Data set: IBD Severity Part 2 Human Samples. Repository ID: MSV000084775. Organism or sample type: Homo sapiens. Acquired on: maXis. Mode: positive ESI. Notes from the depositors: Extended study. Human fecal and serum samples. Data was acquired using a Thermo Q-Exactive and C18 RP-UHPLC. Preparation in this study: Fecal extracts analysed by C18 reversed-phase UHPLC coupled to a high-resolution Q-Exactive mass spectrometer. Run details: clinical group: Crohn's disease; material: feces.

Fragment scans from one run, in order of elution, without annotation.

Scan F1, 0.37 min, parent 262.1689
148.0500 999,
176.0805 472,
200.1276 184,
96.0446 115,
148.0866 110,
131.0584 103,
86.0966 99,
84.0808 91,
78.0326 79,
149.0527 77,
166.0723 51

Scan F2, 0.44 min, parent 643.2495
643.2427 999,
423.1505 125,
330.6096 54

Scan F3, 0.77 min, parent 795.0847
644.0111 999,
645.0112 238,
174.0518 135,
406.0235 55

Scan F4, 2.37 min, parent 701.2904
701.2858 999,
644.0045 124,
602.0301 64,
186.0775 53,
359.1222 41,
221.1028 37,
622.0274 34,
427.1261 33,
653.1147 33,
477.1382 33

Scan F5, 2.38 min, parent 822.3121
822.3042 999,
143.0690 130,
644.0085 91,
221.1032 90,
203.0900 74,
622.0312 51,
199.0771 48,
631.2247 38,
203.0560 35,
411.1277 34,
622.2365 32,
383.1528 31,
445.1287 29,
675.7696 27,
712.2496 26,
243.0826 24,
580.0013 24,
701.2809 24,
141.0497 24,
279.1469 23,
460.4657 22,
545.5836 21,
754.6857 21,
97.0302 21,
657.6547 21,
693.2736 21,
541.6879 21,
793.2941 20

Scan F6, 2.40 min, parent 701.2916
644.0087 999,
138.0538 236,
622.0250 229,
551.5645 226,
204.0917 216,
665.2382 216,
602.0265 196,
410.1319 192

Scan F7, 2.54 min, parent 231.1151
143.0729 999,
158.0963 828,
168.0801 476,
130.0670 470,
156.0809 366,
115.0542 331,
157.0866 233,
154.0634 172,
167.0688 158,
117.0582 142,
144.0779 134,
146.0585 103,
129.0692 92,
132.0802 88,
118.0658 84,
84.9587 65,
183.0949 63

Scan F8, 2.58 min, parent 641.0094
143.0706 999,
185.0810 845,
203.0929 658,
221.1033 559,
85.0294 371,
113.0598 371,
279.1411 346,
602.0063 337,
603.0530 316,
605.3007 303,
204.0961 290,
453.1251 269,
145.0501 265,
499.4917 260,
487.1194 252

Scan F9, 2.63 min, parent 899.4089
143.0697 999,
279.1413 446,
203.0901 344,
185.0802 219,
221.1004 193,
261.1334 180,
161.0826 161,
243.1216 155,
127.0388 125,
119.0690 79,
167.0721 71,
280.1478 71,
138.0559 62,
244.1203 60,
186.0802 58,
117.0929 56,
441.2042 50,
85.0294 49,
760.2761 47

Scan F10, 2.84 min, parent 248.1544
225.0914 999,
155.1173 621,
112.1119 278,
91.0529 141,
210.0698 139,
84.0811 119,
131.0491 106,
226.0963 103,
182.0728 94,
129.1377 87,
113.0714 77,
207.0806 62,
179.0808 59,
203.2211 57,
104.0611 52,
110.9727 52,
107.0516 50,
185.0894 50,
121.0594 50,
98.9740 49,
147.0443 48,
229.1989 47,
119.0168 46,
209.0998 46,
211.0767 46,
209.0733 42

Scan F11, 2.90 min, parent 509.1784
509.1734 999,
372.1577 449,
295.0850 364,
221.0808 337,
192.0785 321,
208.0547 137,
491.1564 126,
176.0833 116,
388.1532 111,
194.0961 109,
374.1562 104,
199.0691 82,
226.0664 81,
422.1462 80,
164.0460 78,
149.0747 65,
177.0512 64,
205.1169 63,
404.1274 59,
136.0724 57,
292.1227 56,
177.0884 55,
425.1402 55,
169.1329 54,
259.1153 54,
373.1692 53,
156.0782 52,
293.1108 52

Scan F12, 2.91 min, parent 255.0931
164.0454 999,
192.0761 933,
154.0420 630,
197.0843 434,
152.0445 402,
199.0805 167,
119.0728 160,
176.0794 160,
194.0585 158,
82.0279 148,
193.0824 137,
198.0880 129,
156.0377 127,
110.0217 114,
84.9590 113,
153.0516 107,
209.0820 107,
164.0821 103,
140.0267 95,
81.0440 94,
195.0840 84,
127.0878 82,
132.0837 75,
118.0637 72,
124.0481 71,
151.0375 71,
149.0699 69,
128.0394 62

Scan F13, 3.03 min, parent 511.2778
511.2712 999,
239.1459 65,
341.1044 52,
213.1213 44,
114.0922 38,
116.0700 38,
185.1033 37,
422.1361 35,
347.2367 31,
129.1032 29,
137.0593 29,
126.0901 28,
361.1466 28

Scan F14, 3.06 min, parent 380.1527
210.0869 999,
182.0557 563,
253.1313 253,
227.1132 143,
120.0837 128,
211.0898 110,
110.0720 105,
129.0999 103,
130.0625 91,
183.0566 82,
170.0634 80,
188.9205 72,
119.0722 71,
155.0447 68,
311.1107 63,
349.1199 61,
268.1313 60,
241.0916 58,
192.0751 55,
84.0788 54,
210.0564 53,
156.0365 52,
276.1214 52,
211.1481 49,
258.1535 48

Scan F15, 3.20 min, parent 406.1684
210.0867 999,
182.0555 666,
211.0896 100,
192.0756 61,
183.0556 55,
238.0367 23,
256.0480 20,
164.0446 18,
164.0815 16,
209.0881 15

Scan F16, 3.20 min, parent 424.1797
182.0918 999,
228.0975 643,
154.0612 229,
424.1760 199,
200.0682 81,
183.0941 63,
157.0604 54,
229.1010 48,
111.0541 42,
155.0620 40,
237.1150 35,
210.0846 34,
209.0794 27,
239.1195 23,
256.0463 21,
313.2050 21,
378.1719 19,
86.0979 19,
136.0753 19,
331.2120 18,
198.0825 17,
100.0756 16,
166.0458 15,
156.0719 15,
380.2001 14,
379.1674 14,
201.0708 14,
257.1362 14

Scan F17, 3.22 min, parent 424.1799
182.0921 999,
228.0992 758,
424.1740 371,
154.0600 267,
229.1004 100,
157.0575 99,
111.0526 82,
183.0922 76,
237.1151 75,
129.1005 59,
210.0843 52,
239.1125 47,
201.0703 47,
378.1735 45,
197.0864 40,
220.0259 40,
112.0874 39,
136.0750 37,
209.0785 36,
224.0887 34,
70.0649 34,
110.0714 34,
255.9334 33,
198.0518 33,
135.0898 31,
180.0370 31,
165.0864 29,
200.0672 29

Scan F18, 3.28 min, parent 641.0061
639.2830 999,
213.1216 552,
602.0192 328,
639.3315 295,
510.1456 235,
583.2332 230,
620.1930 227,
639.3702 222,
622.0274 211,
116.0704 192,
423.1004 187,
626.3093 179,
638.9960 173,
302.1505 168,
569.7942 165,
214.1270 160,
543.5607 160,
366.8998 157

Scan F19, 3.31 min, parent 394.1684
180.0766 999,
152.0454 371,
198.0877 214,
394.1645 128,
153.0480 47,
181.0785 44,
124.0494 38,
182.0789 25,
81.0432 23,
199.0845 21,
170.0613 20,
152.0810 19,
84.0800 17,
168.0781 17,
132.0789 16,
138.0656 16,
209.0925 16,
285.1112 15,
91.0546 15,
200.1439 14,
174.0555 13,
237.1155 13,
119.0763 13,
158.0954 12,
136.0698 12,
254.9273 12,
196.1078 12,
297.1369 12

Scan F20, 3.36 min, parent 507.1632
249.0804 999,
221.0495 670,
445.1577 245,
208.0530 192,
178.0426 165,
250.0829 164,
447.1531 134,
222.0524 93,
150.0239 74,
251.0830 57,
193.0295 52,
209.0814 48,
176.0822 47,
235.1019 45,
223.0442 41,
152.0039 40,
216.0996 39,
446.1631 39,
194.0594 38,
404.1320 37,
180.0238 35,
116.0708 34,
177.0124 34,
209.0558 28,
166.0419 28,
195.0279 28,
448.1569 26,
237.1188 25

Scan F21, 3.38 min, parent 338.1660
120.0817 999,
338.1639 426,
336.1564 299,
233.0632 155,
162.1061 136,
240.0900 133,
303.1429 126,
241.0831 124,
149.0190 118,
122.0919 116,
165.0841 107,
308.1447 106

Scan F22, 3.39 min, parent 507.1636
249.0798 999,
445.1577 492,
221.0486 405,
178.0430 275,
208.0545 274,
250.0852 261,
447.1573 122,
150.0249 118,
404.1237 111,
216.0971 107,
215.0919 101,
222.0480 97,
372.1596 97,
176.0787 92,
209.0828 92,
251.0753 86,
406.1249 83,
86.0968 82,
120.0804 78,
177.0140 77,
70.0654 75,
180.0258 73,
194.0637 73,
411.1284 73,
374.1529 70,
457.1741 67,
129.1055 60,
132.0809 60

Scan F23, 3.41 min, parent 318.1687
150.0913 999,
195.0882 620,
180.0980 440,
140.9141 420,
189.0393 379,
229.1400 359,
143.0016 333,
123.0463 302

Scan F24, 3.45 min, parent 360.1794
360.1740 999,
86.0968 135,
357.6659 89,
110.0726 72,
336.1569 70,
341.1405 58,
89.0595 55,
69.0333 52,
277.0912 52,
130.0674 48,
166.0860 46,
251.0737 45,
347.1656 43,
233.0717 42,
137.0221 41,
358.1687 40,
82.0666 40,
258.0793 40,
204.0970 39,
335.1644 39,
199.1792 37,
163.0317 36,
338.9135 36,
107.0869 35,
129.0556 34,
205.0891 33,
250.9419 33,
319.1147 33

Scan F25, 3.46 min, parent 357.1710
357.1663 999,
335.1532 181,
199.1774 177,
86.0972 163,
238.0953 105,
245.1852 101,
260.1037 86,
251.0816 84,
233.0703 78,
277.0951 73,
282.1207 72,
349.1948 69,
197.1370 58,
249.0407 58,
152.0828 55,
200.1980 54,
241.0924 54,
331.1720 54,
197.0160 52,
335.6543 52,
321.1212 48

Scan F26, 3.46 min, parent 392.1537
196.0711 999,
168.0403 748,
197.0775 156,
176.0811 138,
125.0341 137,
148.0484 96,
392.1590 93,
251.0805 77,
233.0693 67,
355.9613 58,
86.0986 56,
181.0377 56,
119.9401 55,
98.0216 53,
149.0540 52,
375.1210 51,
329.9796 50,
211.0002 48,
188.0681 46,
240.1315 46,
256.0621 45,
207.0525 44,
375.9609 44

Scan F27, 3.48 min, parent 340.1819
340.1778 999,
337.6760 333,
165.0722 230,
124.0753 177,
164.0698 160,
129.0585 148,
89.0585 146,
315.6614 140,
239.1443 134,
324.1726 132,
136.0855 129,
180.1017 126,
147.1153 107,
182.0834 107,
263.9990 100,
152.0652 90,
168.0769 90

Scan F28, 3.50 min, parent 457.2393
332.1013 999,
454.2253 546,
455.2278 249,
454.7296 234,
333.1016 212,
70.0647 185,
136.0744 156,
417.2075 151,
86.0954 146,
232.1688 141,
382.1297 128,
207.1098 118,
436.1262 113,
177.1149 109,
243.1750 109,
439.1992 106,
342.1337 103,
380.8348 103,
399.1507 99,
89.0604 98,
156.0774 98,
389.1820 98,
376.9690 96,
396.1863 96

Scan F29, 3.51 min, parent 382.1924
382.1874 999,
379.6828 73,
260.1259 32,
347.2191 27,
99.0441 26,
347.1689 22,
95.0872 18,
379.1800 18,
69.0332 18,
124.0748 18,
331.2206 17,
120.0814 15,
245.1406 15,
269.1917 14,
259.1198 14,
303.1423 13,
305.1711 13,
318.1037 13,
283.1834 13,
323.1283 13,
253.1916 12,
261.1266 12,
348.2229 12,
272.1487 12,
365.2351 12

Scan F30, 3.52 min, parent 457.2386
457.2335 999,
332.0989 928,
221.0790 637,
381.1357 481,
399.1438 370,
333.1003 202,
401.1538 192,
382.1367 165,
454.2276 164,
137.0609 137,
164.0732 130,
369.1330 117,
136.0801 114,
215.1352 112,
454.7260 102,
376.1477 87,
222.0806 86,
116.0729 85,
314.0923 85,
400.1476 83,
410.1898 82,
455.2273 80,
120.0820 77,
230.0927 74,
303.1398 71,
177.1124 71,
110.0694 68,
229.1514 65

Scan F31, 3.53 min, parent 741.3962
741.3865 999,
99.0433 7

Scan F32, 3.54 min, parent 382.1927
382.1883 999,
379.6833 120,
380.1779 74,
180.1019 43,
124.0736 39,
303.1420 36,
162.0190 31,
184.0748 25,
305.1527 21,
357.6662 20,
380.6848 20,
183.0752 19,
259.1305 19,
195.0618 18,
99.0425 18,
227.0959 18,
70.0639 17,
89.0597 17,
306.1649 17,
84.0805 16,
347.1628 16,
357.1641 16,
288.1315 15,
208.1004 15,
152.0424 15,
291.1296 14

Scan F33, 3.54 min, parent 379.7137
120.0800 999,
180.1028 866,
184.0730 461,
219.1469 367,
181.1037 331,
357.1704 282,
227.0628 269,
176.0708 250,
89.0573 243,
377.1911 227,
256.0490 224,
365.1460 224,
230.1252 214,
130.0680 208,
180.0535 204,
236.0855 204,
220.1546 198,
310.9151 195,
324.6876 191,
84.0806 188

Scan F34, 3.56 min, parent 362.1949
362.1902 999,
133.0851 115,
168.0783 108,
177.1120 83,
89.0596 76,
110.0692 76,
302.1405 70,
206.1219 59,
272.1110 55,
229.0901 52,
359.1837 52,
178.1161 51,
231.0750 51,
159.1029 47,
258.1103 47,
187.1437 46,
344.1503 45,
166.0881 43,
180.0978 42,
84.0845 41

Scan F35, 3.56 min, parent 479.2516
476.2364 999,
476.7353 404,
89.0604 272,
180.0991 269,
349.1869 220,
133.0847 193,
477.2311 168,
263.1398 160,
217.1091 157,
272.1332 149,
295.1085 147,
303.1729 145,
352.1440 141,
454.3598 137,
351.1256 131,
393.2092 129,
464.2213 128,
433.1393 126,
477.3488 112,
136.1039 110,
224.0700 110

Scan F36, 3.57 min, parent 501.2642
501.2591 999,
498.1392 224,
499.1406 207,
498.7505 188,
303.0850 118,
229.1533 114,
498.2525 110,
86.0973 95,
133.0830 70,
345.1383 68,
201.1225 67,
381.1504 67,
499.2801 60,
213.1589 58,
129.1003 56,
284.1824 52,
472.2140 52,
115.0513 52,
419.2272 52,
385.1434 51,
499.2255 51,
342.1767 50,
361.1432 48,
381.8531 48,
384.9667 48,
408.6852 48,
498.3549 48,
476.2342 48

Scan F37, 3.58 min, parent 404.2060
404.2011 999,
401.6925 61,
401.1906 56,
89.0596 55,
379.6807 21,
99.0447 20,
303.1399 19,
161.0630 15,
402.1982 14,
259.1186 14,
306.1612 13,
391.1975 13,
195.0646 12,
133.0906 11,
283.1227 11,
331.1726 10,
349.1773 9,
181.1015 9,
116.0720 9,
187.0747 8,
69.0335 8,
392.2014 8,
72.0553 8,
231.1860 8,
261.1397 8,
361.2147 8,
87.0424 7,
346.7133 7

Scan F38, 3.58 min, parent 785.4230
785.4147 999,
133.0838 6,
201.1206 6,
343.1582 6,
187.1047 5

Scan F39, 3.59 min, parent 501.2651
501.2582 999,
498.2484 306,
498.7518 110,
498.1378 104,
499.2566 69,
499.1413 50,
243.1203 34,
86.0954 27,
133.0863 26,
215.1360 23,
229.1565 23,
381.1624 23,
89.0592 22,
177.1124 22,
476.2276 20,
303.0863 19,
201.1251 18,
180.1047 16,
208.0567 15,
468.2571 15,
425.2884 15,
175.0956 14,
199.0954 14,
72.0807 14,
416.8409 13,
499.7479 13,
494.4650 13,
319.0753 13

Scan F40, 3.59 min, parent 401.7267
89.0584 999,
177.1116 907,
69.0337 820,
303.1407 710,
379.1729 635,
125.0596 589,
196.0882 577,
277.0950 549,
379.6730 496,
391.1959 479,
161.0647 468,
86.0969 462,
305.1547 462,
233.0687 450,
259.1146 445,
87.0418 387,
282.1183 387,
334.1633 381,
115.9580 375,
375.1991 369,
129.0546 341,
231.8946 335,
236.0932 329

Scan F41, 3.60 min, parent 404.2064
404.2015 999,
401.6918 73,
279.1327 47,
402.1960 34,
206.1165 30,
401.1919 27,
116.0711 26,
99.0444 23,
166.0835 22,
180.0950 21,
161.0649 20,
391.1906 19,
111.0426 15,
205.0881 14,
303.1457 14,
124.0760 13,
277.0936 13,
357.1632 13,
326.1366 12,
110.0718 12,
168.1093 12,
219.0623 12,
331.1756 12,
374.1502 12,
319.0927 12,
138.0902 11,
262.1070 11,
207.0949 11

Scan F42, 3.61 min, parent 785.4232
785.4153 999,
167.0778 13,
130.0898 13,
120.0799 12,
159.0892 12,
669.1935 12,
462.2736 11,
649.2231 10

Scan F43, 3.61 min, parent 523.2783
523.2718 999,
520.2662 120,
520.7659 85,
439.1488 37,
501.5854 35,
137.0558 35,
165.0536 33,
275.1558 33,
270.1916 32,
365.6824 31,
353.1853 30,
383.7950 29

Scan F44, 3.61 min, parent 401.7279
206.1162 999,
279.1400 636,
138.0905 556,
214.0679 548,
115.9593 540,
382.1405 540,
382.1131 532,
229.0307 484,
331.1750 467

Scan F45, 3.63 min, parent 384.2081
384.2044 999,
381.6938 84,
133.0844 40,
260.1260 39,
381.1955 37,
277.0985 36,
70.0653 34,
122.0629 32,
296.8771 32,
131.0711 29,
221.1221 29,
216.1067 28,
259.1349 28,
309.1738 28,
134.0918 27,
338.1857 27,
382.6872 27,
300.0823 26,
338.1463 26,
238.0871 25,
382.1862 25,
112.0837 25,
359.1764 25,
263.1383 24,
189.0422 23,
218.0911 23,
261.1360 23

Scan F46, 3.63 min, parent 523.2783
523.2730 999,
520.2661 158,
520.7640 102,
521.2658 46,
89.0600 44,
133.0878 25,
331.1799 24,
287.1524 22,
243.1190 17,
305.1518 14,
177.1123 12,
498.7603 11,
195.1239 10,
498.2508 9,
512.4138 9,
155.0726 9,
111.0439 8,
512.2740 8,
261.1302 8,
87.0415 8,
521.1964 8,
137.0630 7,
521.6824 7,
393.2001 7,
219.0851 7,
303.1694 7,
166.1158 7,
385.1641 7

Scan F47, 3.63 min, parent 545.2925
545.2854 999,
542.2802 165,
542.7814 72,
543.2766 47,
305.1580 24,
89.0585 19,
229.1507 18,
375.2045 17,
543.1862 16,
245.1511 16,
393.2063 15,
377.1137 15,
531.2552 15,
532.2668 14,
486.0768 14,
303.1708 14,
187.1085 13,
129.1007 13,
457.9117 13,
257.1450 13,
374.1426 13

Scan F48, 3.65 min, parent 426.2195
426.2145 999,
423.7074 34,
423.2075 32,
133.0860 19,
424.2115 19,
347.1742 13,
180.0983 11,
83.0494 10,
89.0591 10,
424.2810 8,
424.7101 8,
317.0620 7,
393.2130 7,
303.1633 7,
378.9656 7,
108.0440 6,
305.1633 6,
401.1963 6,
255.0851 5,
208.0964 5,
69.0326 5,
365.1579 5

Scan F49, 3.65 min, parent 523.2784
523.2722 999,
520.2654 181,
520.7654 102,
521.2662 56,
133.0870 30,
89.0601 19,
521.7680 12,
217.1075 12,
437.2357 8,
199.0967 7,
346.1492 7,
215.1407 7,
180.0999 6,
151.0980 5,
173.0800 5,
195.1182 5,
498.2543 5

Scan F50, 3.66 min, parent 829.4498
829.4409 999,
622.0340 14,
205.1277 12,
133.0863 11,
491.0751 10,
590.2618 9,
209.0772 9,
644.0231 9

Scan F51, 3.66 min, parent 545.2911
545.2861 999,
542.2716 88,
542.7797 56,
543.2746 50,
89.0580 22,
177.1125 20,
543.7780 19,
393.2102 18,
133.0841 17,
86.0978 15,
130.0664 15,
524.2574 15,
70.0652 13,
419.1301 12,
437.2319 12,
512.2578 12,
261.1365 11,
543.0365 11,
99.0452 11,
438.2387 11
